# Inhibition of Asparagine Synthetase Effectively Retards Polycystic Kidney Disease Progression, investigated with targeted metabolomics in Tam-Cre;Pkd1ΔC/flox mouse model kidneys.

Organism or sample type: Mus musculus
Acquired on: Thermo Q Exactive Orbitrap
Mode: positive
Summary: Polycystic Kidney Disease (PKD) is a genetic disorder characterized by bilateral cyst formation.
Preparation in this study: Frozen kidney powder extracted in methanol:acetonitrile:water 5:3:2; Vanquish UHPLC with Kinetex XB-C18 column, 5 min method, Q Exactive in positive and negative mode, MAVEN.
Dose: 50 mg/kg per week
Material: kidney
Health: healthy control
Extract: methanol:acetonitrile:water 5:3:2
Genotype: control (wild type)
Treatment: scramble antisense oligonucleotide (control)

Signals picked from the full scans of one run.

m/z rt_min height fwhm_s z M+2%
192.066 1.84 1.7e5 2 - -
878.952 1.84 1.6e5 3 - -
259.151 1.84 1.5e5 1 - -
334.205 1.84 1.5e5 2 - -
333.052 1.84 1.4e5 1 - -
174.185 1.84 1.4e5 1 - -
385.185 1.84 1.3e5 4 - -
195.102 1.84 1.3e5 4 - -
365.193 1.84 1.2e5 1 - -
179.107 1.84 1.2e5 7 - -
225.112 1.84 1.1e5 1 - -
279.159 1.84 8.8e4 3 - -
878.450 1.84 8.5e4 4 - -
294.131 1.84 8.4e4 2 - -
173.117 1.84 8.2e4 3 - -
107.086 1.84 7.6e4 3 - -
436.160 1.84 6.2e5 2 1 -
224.128 1.84 5.0e5 2 - -
198.112 1.84 4.0e5 1 - -
195.138 1.84 2.4e5 2 - -
398.254 1.84 2.1e5 1 - -
392.228 1.84 1.9e5 1 - -
211.133 1.84 1.7e5 6 - -
91.054 1.84 1.7e5 1 - -
102.092 1.84 1.4e5 6 - -
290.160 1.84 1.3e5 2 - -
441.115 1.84 1.3e5 1 - -
879.052 1.84 1.1e5 3 - -
234.206 1.84 1.1e5 1 - -
570.354 1.84 9.1e4 3 - -
204.105 1.85 1.7e6 1 1 -
239.139 1.85 1.2e6 1 1 -
238.105 1.85 5.7e5 1 - -
245.138 1.85 4.1e5 1 - -
298.201 1.85 3.7e5 1 - -
878.852 1.85 2.2e5 2 - -
362.254 1.85 2.2e5 2 - -
128.107 1.85 2.0e5 2 - -
243.102 1.85 2.0e5 2 - -
324.111 1.85 2.0e5 1 - -
305.111 1.85 2.0e5 1 - -
257.168 1.85 1.9e5 3 - -
265.097 1.85 1.7e5 2 - -
285.131 1.85 1.6e5 2 - -
345.227 1.85 1.5e5 1 - -
133.052 1.85 1.3e5 1 - -
221.154 1.85 1.1e5 4 - -
247.087 1.85 1.0e5 2 - -
214.144 1.85 8.2e4 3 - -
304.175 1.85 7.8e4 4 - -
146.081 1.85 7.6e4 7 - -
308.153 1.85 3.6e5 1 - -
278.106 1.85 2.2e5 1 - -
255.074 1.85 1.7e5 1 - -
287.233 1.85 1.6e5 1 - -
304.158 1.85 1.4e5 1 - -
206.048 1.85 1.3e5 2 - -
371.205 1.85 8.6e4 2 - -
293.150 1.86 3.4e5 1 - -
349.989 1.86 2.9e5 2 - -
165.076 1.86 2.6e5 1 - -
184.133 1.86 1.5e5 1 - -
798.865 1.86 1.4e5 4 - -
135.081 1.86 1.3e5 2 - -
308.963 1.86 1.2e5 2 - -
409.183 1.86 1.2e5 1 - -
270.134 1.86 8.3e4 1 - -
257.981 1.86 7.7e4 1 - -
355.136 1.86 7.7e4 1 - -
331.205 1.86 1.8e6 1 1 -
332.243 1.86 5.0e5 1 - -
299.149 1.86 4.9e5 1 - -
246.134 1.86 4.2e5 1 - -
131.974 1.86 3.0e5 66 - -
321.131 1.86 2.9e5 2 - -
166.106 1.86 2.3e5 1 - -
171.102 1.86 2.2e5 2 - -
315.144 1.86 1.9e5 1 - -
272.033 1.86 1.5e5 2 - -
267.134 1.86 1.3e5 1 - -
184.097 1.86 1.1e5 1 - -
441.210 1.86 8.3e4 2 - -
243.159 1.86 7.8e4 6 - -
297.144 1.87 9.8e5 1 - -
99.014 1.87 3.8e5 2 - -
400.269 1.87 3.0e5 1 - -
209.154 1.87 2.6e5 2 - -
246.170 1.87 2.3e5 1 - -
494.812 1.87 1.9e5 6 - -
303.058 1.87 1.6e5 8 - -
153.091 1.87 1.5e5 7 - -
268.154 1.87 1.5e5 2 - -
596.356 1.87 1.4e5 4 - -
254.066 1.87 9.2e4 1 - -
180.990 1.87 9.0e4 12 - -
228.159 1.87 8.2e4 4 - -
154.990 1.87 1.8e6 5 - -
248.168 1.87 1.8e6 1 1 -
242.139 1.87 1.1e6 3 1 -
240.159 1.87 9.7e5 1 1 -
244.154 1.87 5.8e5 2 - -
300.217 1.87 3.0e5 1 - -
287.196 1.87 2.1e5 1 - -
156.066 1.87 2.1e5 2 - -
486.227 1.87 2.0e5 1 - -
319.126 1.87 1.7e5 1 - -
290.142 1.87 1.6e5 2 - -
272.149 1.87 1.6e5 2 - -
188.038 1.87 1.1e5 1 - -
415.195 1.87 9.6e4 2 - -
245.092 1.88 1.3e6 1 1 -
252.121 1.88 1.3e6 1 - -
170.060 1.88 1.0e6 1 1 -
425.215 1.88 9.0e5 7 1 -
278.136 1.88 7.1e5 2 - -
287.633 1.88 6.8e5 3 2 -
223.169 1.88 5.5e5 1 1 -
264.121 1.88 5.0e5 2 - -
97.515 1.88 3.8e5 61 - -
384.274 1.88 2.6e5 1 - -
156.102 1.88 2.5e5 1 - -
288.633 1.88 2.2e5 3 - -
90.008 1.88 2.1e5 2 - -
225.068 1.88 2.0e5 1 - -
212.012 1.88 1.9e5 2 - -
226.119 1.88 1.8e5 1 - -
280.152 1.88 1.8e5 1 - -
177.559 1.88 1.6e5 1 - -
310.085 1.88 1.5e5 1 - -
374.186 1.88 1.5e5 1 - -
411.163 1.88 1.3e5 1 - -
211.096 1.88 1.0e5 3 - -
214.107 1.88 9.7e4 1 - -
170.985 1.88 9.6e4 2 - -
251.089 1.88 9.6e4 1 - -
178.559 1.88 9.4e4 1 - -
116.107 1.88 8.6e4 2 - -
359.170 1.88 8.6e4 1 - -
200.128 1.88 1.5e6 1 1 -
240.121 1.88 5.8e5 1 - -
251.185 1.88 5.4e5 1 - -
269.058 1.88 4.1e5 1 - -
542.322 1.88 4.0e5 2 1 -
99.081 1.88 2.8e5 1 - -
155.546 1.88 2.7e5 1 - -
318.137 1.88 1.6e5 1 - -
399.162 1.88 1.5e5 1 - -
271.059 1.88 1.4e5 1 - -
312.085 1.88 1.3e5 1 - -
241.143 1.88 1.2e5 3 - -
255.207 1.88 1.2e5 1 - -
317.193 1.88 1.1e5 1 - -
383.204 1.88 9.1e4 4 - -
183.988 1.88 8.8e4 6 - -
157.046 1.88 8.4e4 1 - -
129.091 1.88 7.8e4 5 - -
247.108 1.89 1.1e6 1 1 -
273.167 1.89 8.5e5 2 1 -
355.263 1.89 7.3e5 1 1 -
571.348 1.89 7.1e5 1 1 -
391.284 1.89 6.9e5 1 1 -
252.159 1.89 4.4e5 1 - -
333.650 1.89 4.0e5 1 1 -
593.330 1.89 3.6e5 1 1 -
294.206 1.89 2.5e5 1 - -
417.155 1.89 2.0e5 1 - -
588.374 1.89 1.9e5 1 - -
409.295 1.89 1.5e5 1 - -
334.165 1.89 1.4e5 1 - -
267.120 1.89 8.1e4 3 - -
137.133 1.89 1.0e6 2 1 -
188.201 1.89 7.5e5 1 - -
208.097 1.89 5.5e5 1 - -
281.150 1.89 2.8e5 1 - -
284.058 1.89 2.4e5 1 - -
81.070 1.89 2.0e5 2 - -
113.964 1.89 1.7e6 16 1 25
237.149 1.89 1.0e6 1 1 -
434.238 1.89 4.6e5 1 - -
546.355 1.89 4.2e5 3 1 -
439.194 1.89 4.2e5 1 - -
181.086 1.89 4.2e5 1 - -
98.014 1.89 3.5e5 9 - -
488.243 1.89 3.0e5 1 - -
358.259 1.89 2.9e5 1 - -
171.530 1.89 2.3e5 1 - -
441.246 1.89 2.1e5 3 - -
112.520 1.89 1.9e5 4 - -
243.088 1.89 1.7e5 1 - -
395.204 1.89 1.6e5 2 - -
99.512 1.90 1.7e6 6 - -
186.112 1.90 7.8e5 2 - -
239.139 1.90 7.3e5 1 - -
109.023 1.90 6.8e5 14 - -
202.217 1.90 5.7e5 1 - -
286.165 1.90 4.3e5 2 - -
198.149 1.90 4.1e5 1 - -
314.233 1.90 3.5e5 2 - -
256.154 1.90 2.6e5 2 - -
308.147 1.90 2.5e5 2 - -
97.065 1.90 2.4e5 3 - -
216.159 1.90 2.2e5 1 - -
516.299 1.90 2.2e5 3 1 -
636.387 1.90 2.2e5 4 - -
158.986 1.90 2.2e5 11 - -
212.092 1.90 1.8e5 1 - -
117.960 1.90 1.7e5 11 - -
257.157 1.90 1.7e5 1 - -
480.278 1.90 1.6e5 3 - -
350.163 1.90 1.6e5 2 - -
316.145 1.90 1.4e5 2 - -
302.233 1.90 1.2e5 1 - -
301.027 1.90 1.2e5 1 - -
112.967 1.90 1.1e5 9 - -
498.289 1.90 1.1e5 2 - -
312.217 1.90 9.3e4 3 - -
214.012 1.90 8.6e4 2 - -
282.910 1.90 7.8e4 8 - -
274.184 1.90 1.5e6 1 1 -
262.238 1.90 5.6e5 1 - -
68.993 1.90 1.6e5 13 - -
158.190 1.90 1.5e5 1 - -
327.217 1.90 1.5e5 1 - -
172.043 1.90 1.2e5 1 - -
339.141 1.90 1.1e5 3 - -
269.136 1.90 8.2e4 1 - -
388.226 1.90 7.9e4 1 - -
216.123 1.91 9.5e5 1 - -
90.008 1.91 2.1e5 3 - -
260.222 1.91 2.0e5 2 - -
258.170 1.91 1.9e5 2 - -
195.993 1.91 1.9e5 16 - -
141.091 1.91 1.5e5 2 - -
238.105 1.91 1.3e5 1 - -
100.014 1.91 1.0e5 10 - -
227.164 1.91 9.1e4 5 - -
267.157 1.91 8.6e4 4 - -
154.990 1.91 2.0e6 8 - -
114.073 1.91 5.5e5 7 - -
463.124 1.91 3.6e5 1 - -
345.227 1.91 3.1e5 2 1 -
244.227 1.91 2.6e5 1 - -
112.518 1.91 1.3e5 6 - -
309.206 1.91 9.1e4 2 - -
289.157 1.91 9.0e4 3 - -
261.127 1.91 8.9e4 1 - -
482.361 1.92 1.1e6 4 1 -
112.519 1.92 2.8e5 2 - -
277.122 1.92 2.5e5 1 - -
229.141 1.92 2.1e5 2 - -
199.169 1.92 1.6e5 2 - -
400.251 1.92 1.0e5 1 - -
95.086 1.92 8.7e4 4 - -
637.391 1.92 8.7e4 3 - -
90.507 1.92 6.6e5 10 - -
360.274 1.92 6.3e5 1 1 -
322.165 1.92 3.0e5 1 - -
302.305 1.92 1.8e5 1 - -
110.519 1.92 1.6e5 13 - -
194.154 1.92 1.3e5 2 - -
152.995 1.92 1.0e5 19 - -
279.120 1.92 8.4e4 1 - -
105.520 1.92 8.3e4 10 - -
188.128 1.93 1.3e6 1 1 -
255.065 1.93 5.1e5 2 1 -
156.991 1.93 5.0e5 9 - -
111.519 1.93 5.0e5 10 - -
109.522 1.93 5.0e5 11 - -
335.022 1.93 4.9e5 3 1 -
245.095 1.93 4.6e5 1 - -
384.274 1.93 4.4e5 1 - -
186.981 1.93 2.8e5 13 - -
526.258 1.93 2.7e5 2 - -
315.264 1.93 2.6e5 1 - -
357.279 1.93 2.0e5 1 - -
334.132 1.93 1.7e5 1 - -
172.956 1.93 1.6e5 6 - -
335.153 1.93 1.2e5 1 - -
101.509 1.93 9.8e4 9 - -
140.996 1.93 9.3e4 10 - -
110.522 1.93 1.0e6 14 - -
359.327 1.93 8.8e5 1 1 -
131.534 1.93 7.9e5 12 - -
276.199 1.93 4.5e5 1 - -
139.988 1.93 3.7e5 14 - -
331.209 1.93 3.3e5 2 - -
309.227 1.93 3.2e5 2 - -
91.505 1.93 2.3e5 11 - -
88.509 1.93 2.0e5 15 - -
89.008 1.93 1.9e5 8 - -
298.074 1.93 1.8e5 1 - -
397.220 1.93 1.6e5 2 - -
555.310 1.93 1.5e5 1 - -
285.076 1.93 1.4e5 2 - -
237.185 1.93 1.3e5 3 - -
157.122 1.93 1.0e5 2 - -
328.248 1.93 7.8e4 3 - -
163.133 1.93 1.9e6 2 1 -
182.985 1.93 1.3e6 19 - -
145.122 1.93 8.8e5 1 - -
184.986 1.93 7.3e5 13 - -
300.199 1.93 4.7e5 1 - -
107.070 1.93 4.0e5 2 - -
118.528 1.93 3.8e5 15 - -
244.154 1.93 3.3e5 2 - -
112.520 1.93 3.2e5 3 - -
306.137 1.93 2.5e5 1 - -
650.403 1.93 1.8e5 3 1 -
349.258 1.93 1.5e5 2 - -
89.060 1.93 1.4e5 2 - -
198.112 1.93 1.1e5 2 - -
260.132 1.93 1.0e5 1 - -
101.096 1.93 8.8e4 1 - -
150.056 1.93 8.7e4 1 - -
313.237 1.93 8.5e4 2 - -
288.181 1.94 1.1e6 2 1 -
389.217 1.94 6.8e5 2 1 -
111.522 1.94 6.6e5 13 - -
310.162 1.94 6.5e5 2 1 -
212.165 1.94 6.1e5 1 1 -
230.175 1.94 4.8e5 1 1 -
270.170 1.94 1.9e5 2 - -
213.185 1.94 1.8e5 2 - -
406.243 1.94 1.4e5 1 - -
411.199 1.94 1.3e5 1 - -
371.206 1.94 1.2e5 1 - -
209.013 1.94 9.5e4 13 - -
300.290 1.94 8.6e4 1 - -
142.123 1.94 8.6e4 2 - -
367.209 1.94 5.1e5 2 1 -
90.008 1.94 1.9e5 2 - -
141.983 1.94 1.6e5 13 - -
257.136 1.94 1.1e5 2 - -
167.999 1.94 1.0e5 15 - -
130.086 1.94 8.0e4 8 - -
215.128 1.94 7.6e4 4 - -
318.279 1.95 6.1e5 4 1 -
113.017 1.95 4.0e5 13 - -
538.387 1.95 3.5e5 5 1 -
132.531 1.95 3.2e5 13 - -
327.217 1.95 2.8e5 2 - -
401.186 1.95 2.1e5 1 - -
207.159 1.95 2.1e5 2 - -
241.180 1.95 1.4e5 2 - -
454.329 1.95 1.3e5 2 - -
207.018 1.95 2.4e5 13 - -
119.014 1.95 2.0e5 16 - -
256.154 1.95 1.8e5 2 - -
570.356 1.95 1.5e5 2 - -
321.298 1.95 9.4e4 6 - -
111.081 1.95 9.4e4 4 - -
349.196 1.95 9.3e4 10 - -
268.063 1.95 9.3e4 2 - -
238.144 1.95 8.8e4 1 - -
313.285 1.95 8.7e4 1 - -
165.991 1.95 8.2e4 12 - -
415.202 1.96 1.4e6 1 1 -
386.290 1.96 5.7e5 2 1 -
233.078 1.96 1.3e5 2 - -
242.121 1.96 8.9e4 1 - -
153.127 1.96 7.6e4 8 - -
183.078 1.96 7.6e5 1 - -
232.137 1.96 7.5e5 2 1 -
342.264 1.96 5.9e5 2 1 -
528.274 1.96 3.1e5 2 1 -
379.243 1.96 1.3e5 9 - -
349.237 1.96 1.1e5 1 - -
302.215 1.97 5.6e5 1 1 -
482.324 1.97 3.8e5 3 1 -
99.014 1.97 2.9e5 2 - -
240.232 1.97 2.6e5 1 - -
273.076 1.97 2.0e5 1 - -
316.285 1.97 1.8e5 1 - -
143.107 1.97 1.6e5 2 - -
318.300 1.97 1.3e5 1 - -
129.127 1.97 1.0e5 2 - -
508.340 1.97 9.4e4 1 - -
155.993 1.97 9.4e4 2 - -
185.117 1.97 8.6e4 1 - -
290.269 1.97 1.7e6 1 1 -
211.169 1.97 6.0e5 1 1 -
216.196 1.97 3.3e5 1 - -
251.162 1.97 3.2e5 2 - -
552.403 1.97 1.6e5 7 - -
212.128 1.97 1.3e5 1 - -
193.159 1.97 1.3e5 2 - -
132.035 1.97 1.2e5 10 - -
124.087 1.97 1.1e5 6 - -
126.972 1.97 9.5e4 13 - -
450.270 1.97 8.0e4 1 - -
285.290 1.98 3.2e5 2 - -
526.293 1.98 3.1e5 2 - -
200.128 1.98 3.0e5 2 - -
200.164 1.98 2.6e5 2 - -
328.142 1.98 1.7e5 2 - -
258.170 1.98 1.1e5 4 - -
533.326 1.98 1.1e5 2 - -
420.258 1.98 1.0e5 9 - -
183.138 1.98 9.6e4 6 - -
186.222 1.98 1.1e6 1 1 -
